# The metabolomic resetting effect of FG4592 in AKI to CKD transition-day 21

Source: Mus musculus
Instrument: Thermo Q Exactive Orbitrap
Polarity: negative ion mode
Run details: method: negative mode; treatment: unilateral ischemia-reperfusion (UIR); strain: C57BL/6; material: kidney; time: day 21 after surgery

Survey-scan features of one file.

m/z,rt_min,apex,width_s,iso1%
260.046,3.14,3.4e4,5,-
162.981,3.14,2.6e4,6,-
171.007,3.15,5.2e4,3,-
203.018,3.15,4.6e4,3,-
322.078,3.15,3.1e4,3,-
136.027,3.16,1.7e5,3,-
316.999,3.16,6.3e4,4,25
249.012,3.16,5.1e4,3,-
234.956,3.16,2.6e5,4,-
150.041,3.16,7.9e4,3,-
203.005,3.16,7.2e4,4,-
100.003,3.16,3.3e4,7,-
127.014,3.17,1.4e5,6,-
147.029,3.17,1.1e5,4,6
126.030,3.17,1.0e5,9,-
316.890,3.17,2.9e4,5,-
109.003,3.17,2.9e4,31,-
238.913,3.17,2.5e4,4,-
362.993,3.18,4.3e4,4,-
137.023,3.18,2.1e5,3,-
135.893,3.18,1.0e5,12,-
476.094,3.19,4.8e4,6,-
130.982,3.20,6.2e5,3,-
87.007,3.20,4.5e5,12,-
116.070,3.20,4.1e5,2,-
159.978,3.20,3.8e5,90,-
147.029,3.20,1.1e5,5,-
112.984,3.20,4.5e5,19,-
160.975,3.20,4.4e5,5,-
129.054,3.20,2.3e5,16,-
145.049,3.21,3.2e5,4,-
131.034,3.21,1.8e5,11,-
91.002,3.21,1.7e5,46,-
273.960,3.21,3.9e4,28,-
188.092,3.22,3.6e4,13,-
137.023,3.23,2.4e5,2,-
226.966,3.23,5.0e4,26,-
122.023,3.24,4.5e5,15,-
118.050,3.24,2.5e5,16,-
117.018,3.24,2.2e5,2,-
104.034,3.24,2.1e5,6,-
187.108,3.24,4.4e4,11,-
145.049,3.24,3.6e5,2,-
134.046,3.24,3.4e5,6,-
142.050,3.26,2.8e5,7,-
137.023,3.26,2.4e5,3,-
126.030,3.29,9.8e4,3,-
216.853,3.29,5.1e4,25,-
160.975,3.29,4.2e5,11,-
116.034,3.29,2.1e5,17,-
274.957,3.29,4.4e4,27,-
129.018,3.30,1.3e5,4,-
145.049,3.31,3.1e5,146,-
130.050,3.31,2.2e5,9,-
87.007,3.32,4.5e5,4,-
134.046,3.32,3.6e5,18,-
117.018,3.33,2.4e5,7,-
159.981,3.33,7.5e4,75,-
130.982,3.34,5.9e5,6,-
87.007,3.34,4.0e5,2,-
104.034,3.34,2.0e5,3,-
248.023,3.37,3.4e4,7,-
151.025,3.38,3.2e5,4,-
261.146,3.38,2.5e5,4,14
201.124,3.38,1.8e5,4,10
244.964,3.38,4.2e4,68,-
142.050,3.39,2.7e5,37,-
143.914,3.40,1.6e5,9,-
129.018,3.40,1.5e5,16,-
126.030,3.40,1.1e5,9,-
137.023,3.41,2.3e5,5,-
116.070,3.42,4.2e5,20,-
90.026,3.42,1.3e5,45,-
151.025,3.45,2.9e5,37,-
137.023,3.45,2.2e5,3,-
147.029,3.45,1.2e5,5,-
129.037,3.45,1.1e5,26,-
337.045,3.45,4.3e4,5,-
160.975,3.46,3.9e5,4,-
124.039,3.46,2.6e5,2,-
180.102,3.46,1.4e5,5,13
227.067,3.46,9.8e4,16,13
132.980,3.46,8.7e4,62,-
122.023,3.47,4.6e5,2,-
118.050,3.47,2.5e5,3,-
104.034,3.47,2.3e5,9,-
230.095,3.47,4.7e4,4,-
342.120,3.47,2.6e4,5,-
130.050,3.48,2.0e5,6,-
176.038,3.48,5.5e4,8,-
87.007,3.49,3.9e5,3,-
135.893,3.49,1.0e5,22,-
117.018,3.49,2.2e5,4,-
124.039,3.50,2.8e5,2,-
126.030,3.50,1.0e5,4,-
273.073,3.50,7.0e4,15,-
137.023,3.52,2.4e5,2,-
87.007,3.52,4.1e5,2,-
160.975,3.52,3.8e5,8,-
131.034,3.52,1.8e5,18,-
174.022,3.52,2.6e4,12,-
112.984,3.54,4.2e5,8,-
124.039,3.54,2.8e5,6,-
104.034,3.54,2.1e5,5,-
130.050,3.54,1.9e5,4,-
263.044,3.54,5.5e4,13,-
268.077,3.55,2.3e5,19,-
117.927,3.55,1.4e5,24,-
350.861,3.55,3.3e4,16,-
117.018,3.56,2.2e5,2,-
137.023,3.57,2.5e5,5,-
118.050,3.57,2.4e5,7,-
116.034,3.57,2.1e5,6,-
268.071,3.58,2.7e4,17,-
116.070,3.59,4.0e5,31,-
126.030,3.59,1.0e5,9,-
87.007,3.59,4.1e5,10,-
180.015,3.60,2.9e4,6,-
117.927,3.61,1.4e5,3,11
269.079,3.62,2.6e4,15,-
327.024,3.62,4.5e5,5,12
134.046,3.62,3.2e5,5,-
306.058,3.62,3.0e5,5,12
137.023,3.62,2.3e5,2,-
360.999,3.62,1.3e5,4,20
342.988,3.62,9.9e4,5,-
200.056,3.62,3.8e4,6,-
325.985,3.62,2.9e4,5,-
289.068,3.63,4.8e5,5,12
130.050,3.63,2.2e5,13,-
104.034,3.63,2.0e5,5,-
357.043,3.64,2.6e4,4,-
134.894,3.64,6.7e5,3,-
335.062,3.64,3.2e4,19,-
147.029,3.65,1.1e5,10,-
130.982,3.65,5.1e5,2,-
160.975,3.65,3.8e5,30,-
124.039,3.65,2.7e5,4,-
381.055,3.66,5.7e4,20,-
303.051,3.66,4.7e4,18,-
112.984,3.67,4.3e5,13,-
137.023,3.67,2.4e5,3,-
129.018,3.67,1.6e5,4,-
256.920,3.67,5.1e4,88,-
351.036,3.67,3.2e4,8,-
330.070,3.67,2.9e4,15,-
210.931,3.67,2.9e4,11,-
274.881,3.68,3.9e4,35,-
366.999,3.68,3.3e4,18,-
134.894,3.69,6.4e5,2,-
137.023,3.69,2.4e5,2,-
131.034,3.69,1.7e5,6,-
272.884,3.70,3.4e5,111,-
117.018,3.70,2.5e5,12,-
130.982,3.71,5.1e5,12,-
122.023,3.71,4.7e5,22,-
124.039,3.71,2.8e5,3,-
116.034,3.71,2.0e5,8,-
259.130,3.71,4.5e4,8,-
182.093,3.71,2.5e4,19,-
118.050,3.71,2.4e5,4,5
82.953,3.71,1.2e5,83,-
273.884,3.72,8.3e4,96,-
234.872,3.72,2.5e4,10,-
137.023,3.74,2.4e5,2,-
87.007,3.75,3.5e5,2,-
118.050,3.77,2.1e5,3,-
194.045,3.77,4.1e4,9,-
137.023,3.78,2.5e5,2,-
87.007,3.79,4.2e5,8,-
126.030,3.79,9.5e4,8,-
150.041,3.79,2.5e4,2,-
137.023,3.81,2.3e5,4,-
118.050,3.81,2.2e5,6,-
134.894,3.82,6.0e5,2,-
116.034,3.83,2.0e5,3,-
131.034,3.83,1.7e5,9,-
117.018,3.86,2.1e5,3,-
134.894,3.86,6.6e5,2,-
150.041,3.86,3.1e4,6,-
190.054,3.87,3.3e4,28,-
225.017,3.87,3.0e4,7,-
104.034,3.88,1.9e5,7,-
137.023,3.88,2.2e5,2,-
116.034,3.88,1.8e5,4,-
130.982,3.89,4.6e5,3,-
129.018,3.90,1.3e5,4,-
292.141,3.90,4.7e4,6,-
117.018,3.90,2.2e5,2,-
147.029,3.92,1.1e5,16,-
130.982,3.93,4.6e5,4,-
137.023,3.93,2.6e5,3,-
113.023,3.93,1.1e5,4,-
116.034,3.94,2.0e5,6,-
117.018,3.95,2.4e5,5,-
137.023,3.95,2.1e5,1,-
131.034,3.95,1.7e5,5,-
282.085,3.96,3.2e5,22,-
147.029,3.96,1.1e5,2,-
118.050,3.99,1.9e5,2,-
187.108,3.99,4.5e4,11,-
124.039,3.99,2.9e5,8,-
142.050,3.99,2.4e5,4,-
137.023,3.99,2.3e5,7,-
130.050,3.99,2.0e5,28,-
117.927,3.99,1.2e5,8,12
119.034,3.99,8.8e4,64,-
283.088,4.00,4.1e4,15,-
104.034,4.01,1.6e5,1,-
117.927,4.01,1.2e5,7,11
130.982,4.02,4.3e5,5,-
147.029,4.02,1.1e5,6,-
134.046,4.03,3.5e5,24,-
150.041,4.03,2.7e4,13,-
151.025,4.07,2.4e5,15,-
87.007,4.08,4.3e5,11,-
117.018,4.08,2.4e5,5,-
104.034,4.08,1.7e5,7,-
104.042,4.08,9.0e4,30,-
134.893,4.08,6.4e5,18,-
112.984,4.08,4.2e5,22,3
142.050,4.08,2.6e5,63,-
118.050,4.08,2.1e5,5,6
129.018,4.08,1.5e5,10,8
87.007,4.09,3.8e5,3,-
169.061,4.09,2.7e4,7,-
126.030,4.10,9.7e4,28,-
137.023,4.11,2.4e5,7,-
158.081,4.13,2.9e5,9,-
116.034,4.13,1.9e5,10,-
160.975,4.14,2.9e5,3,-
87.007,4.16,4.0e5,3,-
118.050,4.16,2.0e5,2,-
143.914,4.16,1.9e5,23,-
117.927,4.16,1.1e5,9,-
134.046,4.17,4.5e5,8,-
130.982,4.17,4.5e5,7,-
202.108,4.17,2.8e4,9,-
292.141,4.18,8.3e4,8,-
124.039,4.19,3.1e5,12,-
117.018,4.19,2.5e5,6,-
90.026,4.19,1.1e5,7,-
116.034,4.21,1.9e5,3,-
118.050,4.23,1.8e5,2,-
129.018,4.23,1.3e5,3,-
117.018,4.24,2.3e5,2,-
118.050,4.24,2.0e5,2,5
104.034,4.24,1.5e5,4,-
87.007,4.25,4.1e5,7,-
116.034,4.25,2.0e5,5,-
144.065,4.25,1.6e5,8,-
147.029,4.25,1.0e5,5,-
102.018,4.25,8.2e4,24,-
129.018,4.26,1.3e5,5,-
134.046,4.27,5.2e5,3,-
130.982,4.27,4.0e5,1,-
117.927,4.27,1.1e5,54,-
131.034,4.29,1.7e5,6,-
130.982,4.29,3.7e5,2,-
118.050,4.31,2.2e5,3,-
130.982,4.32,4.1e5,3,-
134.046,4.33,4.7e5,16,-
147.029,4.33,1.0e5,2,-
112.984,4.33,4.0e5,7,-
118.050,4.33,1.9e5,3,8
288.937,4.33,6.7e4,116,-
146.960,4.34,9.9e4,106,-
104.034,4.34,1.7e5,11,-
116.070,4.35,3.6e5,21,-
137.023,4.35,2.3e5,9,-
130.050,4.35,1.9e5,7,-
87.007,4.36,3.8e5,3,-
90.026,4.36,9.6e4,23,-
130.982,4.37,4.0e5,3,-
117.018,4.38,2.2e5,5,-
144.065,4.38,1.7e5,11,-
134.894,4.38,6.0e5,2,-
137.023,4.38,2.2e5,2,-
117.018,4.39,2.3e5,1,-
151.025,4.40,2.4e5,22,-
137.023,4.40,2.3e5,6,-
116.034,4.40,2.0e5,6,-
129.018,4.40,1.4e5,8,-
87.007,4.41,4.1e5,4,-
112.984,4.41,4.1e5,6,-
132.980,4.41,6.5e4,47,-
360.072,4.41,5.2e4,34,-
130.982,4.42,3.7e5,5,-
117.018,4.42,2.1e5,5,-
131.034,4.42,1.7e5,10,-
124.039,4.45,2.8e5,21,-
118.050,4.45,2.0e5,6,-
134.894,4.45,5.1e5,2,-
116.070,4.46,3.4e5,12,-
117.018,4.49,2.2e5,6,-
137.023,4.50,2.2e5,2,-
160.975,4.52,2.6e5,5,-
130.982,4.54,4.0e5,4,-
129.018,4.55,1.4e5,6,-
146.960,4.55,9.4e4,12,-
131.034,4.55,1.7e5,18,-
143.914,4.56,2.1e5,25,-
118.050,4.56,2.0e5,2,-
130.982,4.57,3.4e5,2,-
160.975,4.57,2.5e5,2,-
137.023,4.58,2.2e5,4,-
144.065,4.58,1.8e5,8,-
91.002,4.58,1.8e5,70,-
104.042,4.59,1.0e5,16,-
116.927,4.62,7.3e5,1,-
137.023,4.62,2.3e5,4,-
117.018,4.62,2.1e5,5,-
129.018,4.62,1.4e5,4,-
118.050,4.64,1.9e5,7,-
237.092,4.64,4.6e4,12,-
144.065,4.64,1.7e5,6,-
129.018,4.64,1.4e5,8,-
117.018,4.65,2.2e5,4,-
130.050,4.65,1.8e5,8,-
160.975,4.65,2.5e5,6,-
130.982,4.69,3.5e5,3,-
134.046,4.69,3.4e5,8,-
160.975,4.71,2.4e5,59,-
117.018,4.71,2.2e5,1,-
118.050,4.71,1.7e5,2,-
137.023,4.71,2.3e5,5,-
130.982,4.72,3.8e5,2,-
158.081,4.72,3.1e5,27,-
125.034,4.72,2.0e5,5,7
116.034,4.72,2.0e5,25,-
134.046,4.75,3.3e5,2,-
137.023,4.75,2.1e5,1,-
118.050,4.75,1.9e5,3,-
104.034,4.75,1.4e5,2,-
87.007,4.76,4.2e5,21,-
147.029,4.76,1.1e5,17,-
152.045,4.77,2.6e4,6,-
137.023,4.78,2.3e5,2,-
117.018,4.79,2.3e5,5,-
129.018,4.79,1.5e5,3,-
130.982,4.79,3.2e5,3,-
118.050,4.79,1.9e5,2,-
151.025,4.82,2.4e5,12,-
118.050,4.83,1.8e5,2,-
263.044,4.83,9.7e4,4,13
311.029,4.83,2.6e4,4,-
130.982,4.83,3.4e5,5,-
227.067,4.83,1.3e5,6,11
273.073,4.83,9.2e4,6,13
290.064,4.84,2.8e4,5,-
369.099,4.85,9.0e4,4,17
117.018,4.85,2.2e5,2,-
130.050,4.85,1.8e5,9,9
134.046,4.86,3.5e5,5,-
187.108,4.88,2.8e4,12,-
137.023,4.89,2.4e5,8,-
90.026,4.89,1.1e5,48,-
116.927,4.93,7.0e5,5,-
118.050,4.93,2.0e5,11,-
131.034,4.93,1.6e5,7,-
732.290,4.93,2.8e4,5,-
137.023,4.94,2.3e5,9,-
144.065,4.94,1.7e5,17,-
203.049,4.95,4.4e4,7,-
251.079,4.97,8.0e4,11,13
119.034,4.98,8.0e4,6,-
134.893,4.99,5.5e5,3,-
235.953,4.99,3.0e4,32,-
325.108,4.99,2.7e4,3,-
134.046,5.00,4.1e5,7,-
144.915,5.00,3.9e4,32,-
99.924,5.00,3.7e4,28,-
190.054,5.00,7.5e4,6,-
131.034,5.01,1.7e5,12,-
144.044,5.01,1.3e5,111,-
269.067,5.01,2.7e4,9,-
116.070,5.02,3.5e5,29,-
130.982,5.02,3.0e5,48,-
116.034,5.02,1.9e5,11,-
188.092,5.02,1.4e5,15,-
206.045,5.02,2.6e4,8,-
117.018,5.03,2.1e5,2,-
116.927,5.04,7.0e5,4,-
143.914,5.04,2.8e5,36,-
118.050,5.05,1.7e5,4,-
112.984,5.07,4.5e5,48,3
117.018,5.07,2.4e5,2,-
130.050,5.07,2.0e5,12,-
129.018,5.08,1.5e5,11,-
255.881,5.08,3.8e4,27,-
137.023,5.08,2.2e5,1,-
116.906,5.08,1.5e5,2,-
210.931,5.08,2.7e4,18,-
118.903,5.09,2.8e5,3,-
273.892,5.09,1.1e5,25,-
195.913,5.09,2.9e4,13,-
163.050,5.09,2.6e4,27,-
134.893,5.10,6.9e5,7,-
124.039,5.10,2.9e5,38,-
126.030,5.10,9.3e4,14,-
